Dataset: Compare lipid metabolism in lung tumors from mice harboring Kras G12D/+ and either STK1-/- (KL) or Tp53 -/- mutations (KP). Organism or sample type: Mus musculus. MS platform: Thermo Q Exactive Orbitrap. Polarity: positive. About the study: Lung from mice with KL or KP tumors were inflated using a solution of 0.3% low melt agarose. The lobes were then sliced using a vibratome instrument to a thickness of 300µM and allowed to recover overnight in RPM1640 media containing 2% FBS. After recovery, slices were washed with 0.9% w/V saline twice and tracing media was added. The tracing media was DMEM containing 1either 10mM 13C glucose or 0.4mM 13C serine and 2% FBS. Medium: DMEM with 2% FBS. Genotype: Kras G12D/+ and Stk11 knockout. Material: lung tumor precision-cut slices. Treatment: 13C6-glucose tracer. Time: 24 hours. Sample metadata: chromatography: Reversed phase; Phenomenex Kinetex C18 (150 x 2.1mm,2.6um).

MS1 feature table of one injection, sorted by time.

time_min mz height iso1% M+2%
12.62 866.645 8.5e5 - -
12.62 1522.117 7.8e5 - -
12.62 788.544 7.7e5 - -
12.63 573.488 4.7e6 42 15
12.63 692.524 1.3e6 44 -
12.63 1478.096 1.1e6 - -
12.63 1564.164 1.1e6 100 66
12.63 808.621 1.0e6 - -
12.63 722.502 8.3e5 - -
12.63 1325.901 7.6e5 - -
12.63 1524.127 7.4e5 - -
12.64 848.616 4.9e6 53 -
12.64 576.498 2.5e6 - -
12.64 848.761 1.8e6 - -
12.64 689.514 1.6e6 55 -
12.64 1492.205 1.4e6 102 -
12.64 723.511 1.4e6 - -
12.64 809.778 1.3e6 - -
12.64 838.559 6.8e5 - -
12.65 1342.927 4.9e6 87 44
12.65 779.569 3.6e6 - -
12.65 685.435 2.7e6 41 -
12.65 707.568 1.9e6 23 -
12.65 607.391 1.8e6 45 -
12.65 846.637 1.4e6 57 -
12.65 572.489 9.6e5 - -
12.65 1606.215 7.2e5 82 -
12.65 732.590 4.5e6 49 -
12.65 1528.113 2.2e6 96 -
12.65 1479.099 8.7e5 - -
12.66 835.668 4.0e6 51 19
12.66 1542.218 1.3e6 100 69
12.66 1588.166 1.1e6 120 60
12.66 1608.230 9.0e5 104 -
12.66 1536.137 8.6e5 78 -
12.66 1547.125 8.3e5 83 -
12.66 563.540 7.4e5 - -
12.67 757.585 5.4e6 41 28
12.67 1552.110 1.2e6 85 81
12.67 690.506 7.6e5 - -
12.67 960.838 7.3e5 - -
12.68 798.541 2.9e6 65 -
12.68 615.498 1.9e6 - -
12.68 647.503 1.3e6 49 -
12.68 687.495 1.3e6 - -
12.68 1580.199 8.4e5 - -
12.68 927.794 6.9e5 - -
12.69 632.525 6.7e6 46 14
12.69 548.540 4.1e6 40 -
12.69 665.514 3.4e6 48 -
12.69 1508.199 2.8e6 89 56
12.69 1538.152 2.5e6 108 -
12.69 524.540 1.6e6 - -
12.69 1134.788 9.8e5 80 -
12.69 1484.187 9.2e5 50 -
12.69 624.236 9.1e5 - -
12.69 1578.222 8.6e5 - -
12.69 964.781 7.6e5 - -
12.69 937.753 7.1e5 - -
12.70 566.551 2.7e6 56 -
12.70 668.524 1.5e6 51 -
12.70 1531.129 1.3e6 - -
12.71 720.556 3.7e6 38 -
12.71 1496.162 3.6e6 97 -
12.71 775.645 3.5e6 - -
12.71 1558.214 3.3e6 84 59
12.71 1574.209 2.9e6 92 53
12.71 771.630 2.4e6 - -
12.71 1522.177 2.4e6 97 -
12.71 912.829 8.7e5 - -
12.72 770.626 2.5e6 - -
12.72 772.635 2.1e6 - -
12.72 800.556 1.8e6 - -
12.72 591.498 1.7e6 37 -
12.72 1598.209 1.2e6 - -
12.72 1507.127 1.1e6 - -
12.72 1518.169 1.1e6 77 -
12.72 814.692 1.0e6 - -
12.72 1530.219 9.9e5 - -
12.72 791.698 9.8e5 69 -
12.72 936.750 8.4e5 - -
12.72 780.581 4.0e6 - -
12.72 774.642 3.6e6 - -
12.72 777.651 3.3e6 56 78
12.72 773.638 2.6e6 - -
12.72 1499.170 1.7e6 46 -
12.72 781.664 1.6e6 45 52
12.72 1582.214 1.4e6 92 -
12.72 789.691 1.1e6 - -
12.72 723.564 1.0e6 - -
12.72 813.657 9.3e5 - -
12.72 788.688 6.9e5 - -
12.73 1514.152 6.6e6 89 53
12.73 755.568 4.9e6 - -
12.73 776.647 3.2e6 - -
12.73 802.574 3.1e6 60 -
12.73 687.628 1.7e6 - -
12.73 891.717 7.0e5 - -
12.73 1604.238 6.8e5 - -
12.74 774.541 5.0e6 61 -
12.74 1504.111 3.5e6 95 58
12.74 1517.164 2.3e6 - -
12.74 1529.213 1.9e6 - -
12.74 1530.122 1.5e6 - -
12.74 801.560 9.2e5 - -
12.74 787.684 8.3e5 - -
12.74 1534.215 7.2e5 - -
12.75 911.825 2.2e6 - -
12.75 1601.227 1.1e6 - -
12.76 561.519 7.2e6 41 12
12.76 862.632 6.9e6 - -
12.76 781.583 2.5e6 31 -
12.76 541.483 2.3e6 28 -
12.76 573.559 1.6e6 - -
12.76 542.536 1.5e6 48 -
12.76 626.513 1.2e6 - -
12.76 575.566 1.1e6 - -
12.76 663.495 9.7e5 - -
12.76 1480.110 8.2e5 105 -
12.76 696.650 7.3e5 - -
12.77 641.514 4.2e6 40 16
12.77 644.524 3.5e6 35 -
12.77 532.502 2.5e6 - -
12.77 546.549 1.8e6 49 -
12.77 821.589 1.4e6 - -
12.77 569.546 1.3e6 50 -
12.77 567.539 9.7e5 - -
12.77 544.493 9.2e5 - -
12.77 688.632 8.7e5 - -
12.77 885.764 8.2e5 - -
12.77 876.668 8.1e5 63 -
12.77 568.543 7.0e5 - -
12.78 599.610 7.6e6 35 -
12.78 581.599 7.2e6 37 11
12.78 538.522 4.2e6 28 -
12.78 536.516 3.5e6 54 -
12.78 534.509 3.2e6 - -
12.78 540.529 2.3e6 - -
12.78 533.506 2.2e6 - -
12.78 845.655 2.1e6 45 -
12.78 535.512 2.0e6 - -
12.78 563.465 1.9e6 43 -
12.78 623.503 1.8e6 55 -
12.78 1541.169 1.7e6 - -
12.78 530.495 1.6e6 - -
12.78 571.553 1.5e6 30 -
12.78 1600.224 1.3e6 - -
12.78 550.563 1.3e6 - -
12.78 531.499 1.2e6 - -
12.78 1023.812 1.0e6 77 -
12.78 1020.801 1.0e6 - -
12.78 1602.231 9.4e5 94 -
12.78 552.569 8.0e5 - -
12.79 780.589 3.7e6 40 21
12.79 910.822 3.5e6 - -
12.79 817.702 1.9e6 - -
12.79 772.696 1.7e6 62 -
12.79 544.542 1.4e6 49 -
12.79 596.525 1.1e6 - -
12.79 861.617 1.1e6 - -
12.79 853.681 8.7e5 - -
12.79 1521.166 7.0e5 - -
12.79 548.556 1.2e6 54 -
12.79 702.321 1.1e6 - -
12.80 844.651 2.8e6 - -
12.80 807.635 2.2e6 51 -
12.80 846.637 1.5e6 68 -
12.80 842.705 1.0e6 - -
12.80 621.527 9.0e5 - -
12.81 1540.165 1.9e6 - -
12.81 1584.231 1.6e6 - -
12.81 639.496 1.5e6 - -
12.81 758.587 1.1e6 48 -
12.81 1542.177 1.1e6 111 -
12.81 1586.238 1.0e6 - -
12.81 1498.120 7.1e5 106 82
12.82 617.514 6.8e6 41 -
12.82 1550.210 3.8e6 91 52
12.82 602.513 2.2e6 36 -
12.82 802.663 1.3e6 - -
12.82 803.667 1.3e6 63 104
12.82 807.680 7.1e5 - -
12.83 620.524 1.9e6 - -
12.83 826.572 1.0e6 67 -
12.83 1566.183 9.5e5 - -
12.83 1492.129 8.8e5 - -
12.84 749.579 6.7e6 43 20
12.84 711.566 3.1e6 - -
12.84 730.575 2.8e6 46 -
12.84 1534.176 1.5e6 111 61
12.84 1567.186 1.5e6 33 32
12.84 801.659 9.8e5 - -
12.84 1563.221 9.5e5 82 -
12.84 1495.148 7.7e5 - -
12.84 798.649 7.0e5 - -
12.85 605.550 2.4e6 41 -
12.85 1585.238 1.5e6 - -
12.85 851.635 1.1e6 - -
12.85 758.606 1.0e6 - -
12.85 1524.137 9.5e5 67 -
12.85 799.653 9.2e5 - -
12.85 1631.257 7.6e5 - -
12.86 1584.189 1.1e6 124 -
12.86 655.566 9.8e5 - -
12.86 574.555 9.7e5 - -
12.86 800.656 8.9e5 - -
12.86 1611.251 7.3e5 - -
12.86 769.622 5.7e6 - -
12.86 1626.240 2.2e6 113 78
12.86 1573.261 2.1e6 100 65
12.86 1557.232 1.7e6 - -
12.86 802.605 1.1e6 - -
12.87 808.666 2.0e6 49 -
12.87 716.559 1.3e6 52 -
12.87 1559.236 1.1e6 - -
12.87 592.566 9.9e5 - -
12.87 806.679 9.1e5 - -
12.88 1649.294 2.5e6 86 54
12.88 759.714 1.4e6 - -
12.88 818.566 1.4e6 58 -
12.88 849.624 1.4e6 - -
12.88 847.662 1.1e6 - -
12.88 823.708 1.1e6 49 72
12.88 712.569 1.1e6 - -
12.88 1341.889 8.8e5 60 -
12.88 827.722 6.9e5 - -
12.89 1622.331 7.8e6 102 66
12.89 708.556 4.0e6 50 15
12.89 1545.231 2.0e6 - -
12.89 1607.244 1.7e6 101 65
12.89 589.541 1.3e6 - -
12.89 1547.239 1.1e6 - -
12.89 1589.236 9.2e5 94 66
12.89 1565.233 8.5e5 - -
12.89 1576.274 7.3e5 - -
12.90 599.575 9.7e5 - -
12.90 1571.247 7.2e5 89 -
12.91 570.508 1.7e6 41 -
12.91 597.568 1.2e6 48 -
12.91 775.637 9.0e5 - -
12.92 946.719 2.6e6 63 -
12.92 1546.234 1.3e6 - -
12.93 562.531 1.5e6 36 -
12.93 938.663 1.1e6 60 -
12.93 566.544 9.7e5 - -
12.93 595.561 8.9e5 - -
12.93 561.528 7.7e5 - -
12.93 568.566 6.3e6 34 15
12.93 860.613 1.5e6 - -
12.93 564.538 1.3e6 45 -
12.93 558.518 6.8e5 - -
12.94 567.498 6.2e6 40 9
12.94 777.620 2.4e6 - -
12.94 592.491 9.3e5 - -
12.95 589.480 5.8e6 48 9
12.95 1339.883 2.4e6 98 -
12.95 618.582 2.0e6 50 -
12.95 774.637 1.2e6 - -
12.95 560.524 1.1e6 - -
12.95 820.584 1.0e6 56 -
12.96 826.632 1.6e6 - -
12.96 790.576 1.2e6 53 -
12.96 869.724 1.2e6 - -
12.96 783.600 7.8e5 - -
12.97 862.632 4.2e6 65 -
12.97 972.792 3.1e6 - -
12.97 600.571 1.6e6 44 -
12.97 954.723 1.2e6 63 -
12.97 828.692 7.5e5 68 -
12.98 925.787 7.0e6 - -
12.98 874.767 3.2e6 - -
12.98 994.717 9.2e5 69 -
12.98 590.514 7.5e5 - -
12.99 666.505 5.7e6 49 -
12.99 865.711 1.7e6 52 -
12.99 671.584 1.7e6 50 83
12.99 622.489 1.4e6 - -
12.99 679.470 1.3e6 - -
12.99 760.621 1.2e6 - -
12.99 682.479 8.7e5 - -
12.99 773.653 7.6e6 - -
12.99 626.513 4.8e6 39 -
12.99 772.585 3.6e6 59 -
12.99 669.577 1.3e6 63 -
12.99 675.597 9.3e5 - -
12.99 976.805 8.8e5 - -
12.99 667.570 8.5e5 - -
13.00 926.794 1.8e6 - -
13.01 621.485 3.7e6 - -
13.01 581.493 1.4e6 50 -
13.01 929.739 1.2e6 - -
13.01 827.635 9.3e5 - -
13.01 935.825 8.8e5 - -
13.01 978.752 8.7e5 - -
13.01 941.700 8.3e5 - -
13.01 804.627 7.0e5 - -
13.01 872.617 7.0e5 - -
13.02 971.789 7.2e6 - -
13.02 867.718 5.2e6 57 -
13.02 798.638 4.2e6 45 -
13.02 774.656 3.6e6 26 -
13.02 864.707 2.8e6 - -
13.02 888.648 2.6e6 62 -
13.02 930.839 2.1e6 35 -
13.02 846.601 1.5e6 59 -
13.02 791.563 1.3e6 - -
13.02 915.667 1.1e6 45 62
13.02 1004.864 9.4e5 - -
13.02 784.666 8.9e5 - -
13.02 927.733 6.9e5 - -
13.03 870.754 4.2e6 64 -
13.03 925.726 2.5e6 - -
13.03 770.650 2.5e6 58 -
13.03 531.462 9.8e5 - -
13.03 958.871 7.9e5 - -
13.03 810.637 7.1e5 - -
13.04 748.586 8.6e5 - -
13.05 933.788 7.2e5 - -
13.06 978.849 2.2e6 66 -
13.06 821.651 2.0e6 - -
13.06 928.736 1.9e6 - -
13.06 836.543 1.6e6 - -
13.06 926.729 1.5e6 - -
13.06 756.591 1.2e6 - -
13.06 813.547 1.1e6 - -
13.06 868.661 1.0e6 - -
13.06 800.644 7.1e5 - -
13.06 794.706 5.8e6 - -
13.06 776.617 4.3e6 - -
13.06 848.653 3.5e6 56 -
13.06 839.691 3.2e6 - -
13.06 804.591 2.0e6 - -
13.06 628.529 7.1e5 - -
13.07 642.506 6.7e6 37 -
13.07 645.578 9.6e5 - -
13.07 694.598 8.3e5 - -
13.07 838.559 7.9e5 - -
13.07 829.676 7.9e5 - -
13.07 796.712 7.2e5 - -
13.08 822.601 7.2e6 52 -
13.08 704.559 2.0e6 48 -
13.08 649.591 9.5e5 - -
13.09 655.470 2.5e6 41 -
13.09 812.544 2.2e6 - -
13.09 592.530 1.7e6 39 -
13.09 658.480 1.0e6 - -
13.09 869.664 8.8e5 - -
13.09 808.740 8.6e5 - -
13.09 647.584 7.4e5 - -
13.09 573.529 7.1e5 - -
13.09 850.659 7.1e5 - -
13.09 991.937 6.9e5 - -
13.10 929.836 6.3e6 - -
13.10 689.644 1.9e6 66 -
13.10 878.684 1.1e6 - -
13.10 802.678 1.0e6 - -
13.10 1048.758 8.0e5 - -
13.10 648.587 7.8e5 - -
13.10 754.537 7.7e5 - -
13.11 628.593 1.9e6 - -
13.11 798.602 1.8e6 - -
13.11 1030.877 9.1e5 - -
13.12 666.580 4.9e6 45 11
13.12 537.488 3.7e6 38 -
13.12 670.540 1.8e6 48 -
13.12 757.555 1.4e6 - -
13.12 540.498 1.3e6 - -
13.12 934.822 1.1e6 - -
13.12 755.686 7.4e5 - -
13.12 752.676 7.0e5 - -
13.13 667.530 4.9e6 57 13
13.13 596.524 4.6e6 45 -
13.13 623.584 3.2e6 52 -
13.13 572.525 1.6e6 - -
13.13 617.563 1.1e6 - -
13.13 730.539 9.4e5 - -
13.13 902.760 9.1e5 - -
13.13 927.802 8.6e5 - -
13.13 859.666 8.3e5 - -
13.13 697.608 7.5e5 - -
13.13 705.485 6.8e5 - -
13.13 689.511 5.8e6 51 12
13.13 710.572 5.6e6 - -
13.13 642.545 3.3e6 40 -
13.13 625.591 2.9e6 - -
13.13 621.577 2.5e6 60 -
13.13 649.519 2.3e6 61 -
13.13 692.522 2.1e6 41 -
13.13 619.570 1.8e6 - -
13.13 588.547 1.7e6 61 -
13.13 620.573 1.4e6 - -
13.13 592.561 1.1e6 - -
13.13 739.588 1.1e6 - -
13.13 1208.004 9.3e5 98 -
13.13 886.630 8.7e5 - -
13.13 739.527 8.1e5 - -
13.13 712.579 7.8e5 - -
13.13 652.528 7.6e5 - -
13.14 631.470 3.7e6 42 -
13.14 590.553 1.8e6 45 -
